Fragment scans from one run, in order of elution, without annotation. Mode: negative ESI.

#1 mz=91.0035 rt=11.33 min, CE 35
strong (>30%): 60.941 62.544 62.906 63.147 67.202 67.391 70.330

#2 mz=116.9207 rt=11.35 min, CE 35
strong (>30%): 99.925
medium (5-30%): 73.029 100.926
weak (<5%): 89.024 90.902

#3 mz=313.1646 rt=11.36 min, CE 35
strong (>30%): 185.008 313.165
medium (5-30%): 149.971 149.979 149.987 149.995 150.003 183.012 184.015 186.016
weak (<5%): 52.050 61.024 91.022

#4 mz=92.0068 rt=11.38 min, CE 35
strong (>30%): 50.494 67.345 67.374 72.484 77.471 78.474 79.086 81.376

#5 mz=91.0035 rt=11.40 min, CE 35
strong (>30%): 56.585 58.380 61.321 61.621 64.847 65.959 68.467 70.509 70.546

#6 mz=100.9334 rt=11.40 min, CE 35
strong (>30%): 83.931 100.933
medium (5-30%): 81.873 82.007

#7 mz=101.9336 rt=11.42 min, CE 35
strong (>30%): 62.131 64.575 66.258 83.930 85.739 96.707

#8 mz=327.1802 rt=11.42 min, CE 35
strong (>30%): 185.008 327.178
medium (5-30%): 183.012 184.014 185.016 281.249 299.259
weak (<5%): 89.024 149.964 149.973 149.981 149.990 149.998 186.016

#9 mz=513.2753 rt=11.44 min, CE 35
strong (>30%): 62.964 78.959 80.974 513.275
medium (5-30%): 167.011 197.022 242.984 349.251 419.293 449.304
weak (<5%): 96.960 181.027 241.193 252.846

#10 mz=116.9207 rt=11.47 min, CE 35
strong (>30%): 99.925
medium (5-30%): 100.926
weak (<5%): 73.029 89.024

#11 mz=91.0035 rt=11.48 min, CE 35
strong (>30%): 51.271 56.332 58.777 64.153

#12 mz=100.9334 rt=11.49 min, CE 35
strong (>30%): 83.931 100.933
medium (5-30%): 54.850 55.767 56.802 59.399 74.282

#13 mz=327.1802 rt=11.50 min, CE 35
strong (>30%): 185.008 299.259 327.181
medium (5-30%): 88.040 116.928 183.012 184.015 185.016 199.024 281.248
weak (<5%): 186.015 188.790 209.752 300.156

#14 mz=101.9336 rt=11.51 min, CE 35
strong (>30%): 79.995 83.931 99.926

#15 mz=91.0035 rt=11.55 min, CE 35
strong (>30%): 59.488 61.807 63.389 71.124 71.177 71.733 85.577 88.319 89.287

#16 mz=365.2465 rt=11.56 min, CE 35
strong (>30%): 80.965 297.153
medium (5-30%): 62.035 96.877 307.264 308.973 360.721

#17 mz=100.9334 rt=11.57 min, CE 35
strong (>30%): 83.931 100.933
medium (5-30%): 77.108

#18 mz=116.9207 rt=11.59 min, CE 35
strong (>30%): 99.925
medium (5-30%): 100.926
weak (<5%): 71.050 73.029 89.024

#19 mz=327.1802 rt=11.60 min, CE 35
strong (>30%): 185.008 299.259 327.181
medium (5-30%): 88.040 149.971 149.979 149.987 183.012 184.015 185.017 186.015 281.249
weak (<5%): 96.960 149.995

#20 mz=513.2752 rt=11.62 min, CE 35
strong (>30%): 62.964 78.959 80.974 513.275
medium (5-30%): 197.022 349.252 419.293 449.304
weak (<5%): 167.011 168.188 181.027 233.164 333.256 442.206

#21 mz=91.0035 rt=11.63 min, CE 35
strong (>30%): 54.336 55.520 69.055 74.976 80.141 86.216

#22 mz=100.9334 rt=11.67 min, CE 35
strong (>30%): 83.930 100.933
medium (5-30%): 58.659 79.137

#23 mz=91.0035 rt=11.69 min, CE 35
strong (>30%): 51.337 52.277 54.932 60.713 84.106

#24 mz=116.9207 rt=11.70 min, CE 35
strong (>30%): 99.925
medium (5-30%): 100.926
weak (<5%): 73.029 89.024

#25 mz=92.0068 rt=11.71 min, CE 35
strong (>30%): 50.109 52.514 72.371 73.289 75.025 76.886 80.767

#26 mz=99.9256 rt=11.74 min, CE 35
strong (>30%): 75.099 99.926
medium (5-30%): 52.671 69.928

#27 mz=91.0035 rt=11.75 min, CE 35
strong (>30%): 56.591 60.549 62.264 64.374

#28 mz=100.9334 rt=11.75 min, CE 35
strong (>30%): 83.931 100.933
medium (5-30%): 79.035

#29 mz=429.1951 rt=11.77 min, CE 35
strong (>30%): 100.933
medium (5-30%): 172.954 429.194
weak (<5%): 99.008 99.926 101.933 115.920 116.928 154.944 381.172

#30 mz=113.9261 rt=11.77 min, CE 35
strong (>30%): 68.995
medium (5-30%): 84.990 97.931 113.926
weak (<5%): 69.034

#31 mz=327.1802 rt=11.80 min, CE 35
strong (>30%): 185.008 327.182
medium (5-30%): 75.009 102.949 146.961 149.979 149.988 150.005 174.956 183.012 184.016 185.017 281.249 299.259

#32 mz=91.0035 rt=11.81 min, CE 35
strong (>30%): 54.083 58.338

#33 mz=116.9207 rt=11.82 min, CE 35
strong (>30%): 99.925
medium (5-30%): 100.926
weak (<5%): 73.029 89.024

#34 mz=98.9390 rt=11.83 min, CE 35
strong (>30%): 53.209 53.643 59.615 59.975 66.540 69.225 75.931

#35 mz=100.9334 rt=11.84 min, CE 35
strong (>30%): 83.930 100.933
weak (<5%): 85.990

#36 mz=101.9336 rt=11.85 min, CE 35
strong (>30%): 83.931 99.926 101.934

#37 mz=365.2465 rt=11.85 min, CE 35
strong (>30%): 80.965 297.153
medium (5-30%): 53.906 54.973 146.961 183.012 184.142 212.228 214.870 247.090 248.983

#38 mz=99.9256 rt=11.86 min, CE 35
strong (>30%): 99.926
medium (5-30%): 50.709 80.193 97.123 97.722

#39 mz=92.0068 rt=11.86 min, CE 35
strong (>30%): 56.656 57.634 62.262 62.820 65.650 67.512 71.735 80.993

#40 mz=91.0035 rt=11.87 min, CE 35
strong (>30%): 56.807 60.736 63.116 67.033 76.205 76.511 80.325

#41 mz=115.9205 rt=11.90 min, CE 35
strong (>30%): 99.925 115.920
weak (<5%): 83.931 97.931

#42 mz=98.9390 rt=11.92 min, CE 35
strong (>30%): 55.941 82.954 98.939

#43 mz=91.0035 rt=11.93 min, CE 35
strong (>30%): 51.957 57.865 70.930 78.371 81.144 87.394

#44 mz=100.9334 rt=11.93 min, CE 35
strong (>30%): 83.931 100.933
medium (5-30%): 63.918 95.103

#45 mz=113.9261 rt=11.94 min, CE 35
strong (>30%): 68.995
medium (5-30%): 84.990 97.931 113.926
weak (<5%): 55.050

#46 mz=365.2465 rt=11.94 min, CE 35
strong (>30%): 297.153
medium (5-30%): 79.054 80.965 96.960 183.012 297.136

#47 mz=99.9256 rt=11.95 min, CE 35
strong (>30%): 99.925
medium (5-30%): 57.451 62.041 86.395

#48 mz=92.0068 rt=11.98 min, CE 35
strong (>30%): 50.449 64.746 64.835 64.837 67.256 67.819 74.046 82.055 82.203 85.015 85.703

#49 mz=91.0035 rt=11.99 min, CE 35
strong (>30%): 68.065 73.592 75.070

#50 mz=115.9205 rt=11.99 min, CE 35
strong (>30%): 99.925 115.920
weak (<5%): 83.931 97.931

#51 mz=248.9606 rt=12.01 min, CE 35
strong (>30%): 112.985
medium (5-30%): 79.957 96.960 136.872
weak (<5%): 56.027 92.920 96.875 109.881 155.884

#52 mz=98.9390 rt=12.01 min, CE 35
strong (>30%): 50.511 53.453 67.102 69.292 77.439 78.162 85.896 98.939

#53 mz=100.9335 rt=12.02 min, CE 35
strong (>30%): 83.931 100.933
weak (<5%): 62.889

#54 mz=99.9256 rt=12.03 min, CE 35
strong (>30%): 99.925
medium (5-30%): 50.189 53.031 66.202 66.386 70.921 72.255

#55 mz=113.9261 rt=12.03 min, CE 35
strong (>30%): 68.995
medium (5-30%): 97.931 113.926
weak (<5%): 62.086 73.072 91.084 101.102

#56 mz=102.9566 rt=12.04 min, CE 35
strong (>30%): 55.225 55.430 59.014 61.144 63.784 67.148 69.409 70.950 74.482 76.768 78.126 82.531 96.633 100.588

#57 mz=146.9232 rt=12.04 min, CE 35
strong (>30%): 61.988
medium (5-30%): 101.934 102.932
weak (<5%): 56.938 82.010 84.931 86.106 95.097 99.926 102.938

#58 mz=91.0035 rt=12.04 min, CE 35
strong (>30%): 51.883 51.899 55.040 64.128 73.546 77.224

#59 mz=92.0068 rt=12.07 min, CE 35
strong (>30%): 60.063 67.104 84.382

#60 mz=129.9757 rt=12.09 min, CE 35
strong (>30%): 61.988
medium (5-30%): 100.933
weak (<5%): 88.040 98.939 99.925

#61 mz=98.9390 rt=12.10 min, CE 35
strong (>30%): 50.236 51.127 54.217 56.384 59.110 59.479 69.166 72.249 94.027 97.208

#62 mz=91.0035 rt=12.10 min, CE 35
strong (>30%): 51.558 55.720 61.411 65.961 79.263

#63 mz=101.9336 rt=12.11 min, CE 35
strong (>30%): 81.070 83.931 99.926 101.934

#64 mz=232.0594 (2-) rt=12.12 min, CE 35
strong (>30%): 79.957 96.960
medium (5-30%): 136.932 164.927 173.538 232.059 367.158
weak (<5%): 80.965 97.946 129.937 142.944 187.941 257.191 368.160

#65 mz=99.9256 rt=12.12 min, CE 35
strong (>30%): 99.926
medium (5-30%): 51.044 56.970 83.993

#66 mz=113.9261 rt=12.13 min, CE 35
strong (>30%): 68.995
medium (5-30%): 84.990 97.931 113.926
weak (<5%): 96.091

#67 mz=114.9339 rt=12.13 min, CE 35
strong (>30%): 97.931 114.934
medium (5-30%): 56.939 61.048

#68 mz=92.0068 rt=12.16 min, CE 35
strong (>30%): 52.173 52.929 55.669 77.205 78.337

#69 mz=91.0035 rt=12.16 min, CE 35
strong (>30%): 53.961 58.935 62.092

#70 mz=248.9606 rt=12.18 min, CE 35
strong (>30%): 112.985
weak (<5%): 92.920 96.960 112.048 112.096 136.909 159.035 172.904 237.814

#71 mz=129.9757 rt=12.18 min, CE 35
strong (>30%): 61.988
medium (5-30%): 100.933
weak (<5%): 88.040 98.939 99.926

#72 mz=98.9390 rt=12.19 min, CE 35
strong (>30%): 52.343 59.211 59.361 64.688 69.987 72.869 74.877 79.663 88.201 94.261 94.586

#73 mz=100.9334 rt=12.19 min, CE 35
strong (>30%): 83.931 100.933
medium (5-30%): 51.910 65.946

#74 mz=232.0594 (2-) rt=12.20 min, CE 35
strong (>30%): 79.957 96.960
medium (5-30%): 136.932 164.927 173.538 232.059 367.159
weak (<5%): 80.965 100.933 129.936 185.950 255.176 257.191 368.161

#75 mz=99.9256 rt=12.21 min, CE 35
strong (>30%): 99.925
medium (5-30%): 53.472 54.704 63.058 72.015 72.486

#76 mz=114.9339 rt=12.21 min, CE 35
strong (>30%): 97.931 114.934
medium (5-30%): 52.433 55.183 55.548 56.378 57.901 59.446 63.807 67.750 72.177 83.475 93.161

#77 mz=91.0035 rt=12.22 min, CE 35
strong (>30%): 51.888 55.475 58.642 60.912 67.081 76.361 78.324 86.288

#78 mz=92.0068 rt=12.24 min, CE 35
strong (>30%): 50.495 61.684 61.993 72.223 78.592 82.059 82.361

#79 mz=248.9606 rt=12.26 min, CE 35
strong (>30%): 112.985
medium (5-30%): 79.957
weak (<5%): 58.075 92.920 96.960 121.866 121.906 150.066

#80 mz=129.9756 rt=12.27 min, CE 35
strong (>30%): 61.988
medium (5-30%): 100.933
weak (<5%): 88.040 98.939

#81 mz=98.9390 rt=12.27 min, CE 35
strong (>30%): 64.112 76.275 81.931 81.953

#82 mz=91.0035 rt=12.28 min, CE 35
strong (>30%): 50.098 51.660 57.305 63.867 64.507 68.090 68.345 77.166 77.343 83.294

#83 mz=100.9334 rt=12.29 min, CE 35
strong (>30%): 83.931 100.933
medium (5-30%): 88.415 89.751

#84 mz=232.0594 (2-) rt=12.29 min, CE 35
strong (>30%): 96.960
medium (5-30%): 79.957 136.932 164.927 173.537 257.191 367.159
weak (<5%): 80.965 97.946 100.933 129.936 142.944 232.059 368.162

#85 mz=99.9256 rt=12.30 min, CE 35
strong (>30%): 56.124 58.735 61.811 69.402 90.976 99.926
medium (5-30%): 69.141

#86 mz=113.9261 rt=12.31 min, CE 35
strong (>30%): 68.995
medium (5-30%): 84.990 88.959 90.938 97.931 113.926

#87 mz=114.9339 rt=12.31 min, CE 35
strong (>30%): 97.931 114.934
medium (5-30%): 84.957 113.091

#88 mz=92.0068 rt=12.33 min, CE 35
strong (>30%): 56.058 59.664 68.182 84.296

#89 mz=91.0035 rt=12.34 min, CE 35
strong (>30%): 51.612 57.160 64.508 67.647 77.130

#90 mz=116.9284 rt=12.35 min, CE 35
strong (>30%): 99.925 116.928
weak (<5%): 73.029 100.926

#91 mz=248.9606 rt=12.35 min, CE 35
strong (>30%): 112.985
medium (5-30%): 92.920 136.984 180.912
weak (<5%): 50.037 89.923 128.096 136.910 152.917

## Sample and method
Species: Homo sapiens
MS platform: Thermo Fusion Tribrid Orbitrap
Study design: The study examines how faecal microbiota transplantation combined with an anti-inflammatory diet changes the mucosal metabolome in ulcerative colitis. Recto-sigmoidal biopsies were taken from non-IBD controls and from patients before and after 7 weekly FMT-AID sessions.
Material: colon biopsy
Treatment: before FMT-AID
Clinical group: ulcerative colitis
Sample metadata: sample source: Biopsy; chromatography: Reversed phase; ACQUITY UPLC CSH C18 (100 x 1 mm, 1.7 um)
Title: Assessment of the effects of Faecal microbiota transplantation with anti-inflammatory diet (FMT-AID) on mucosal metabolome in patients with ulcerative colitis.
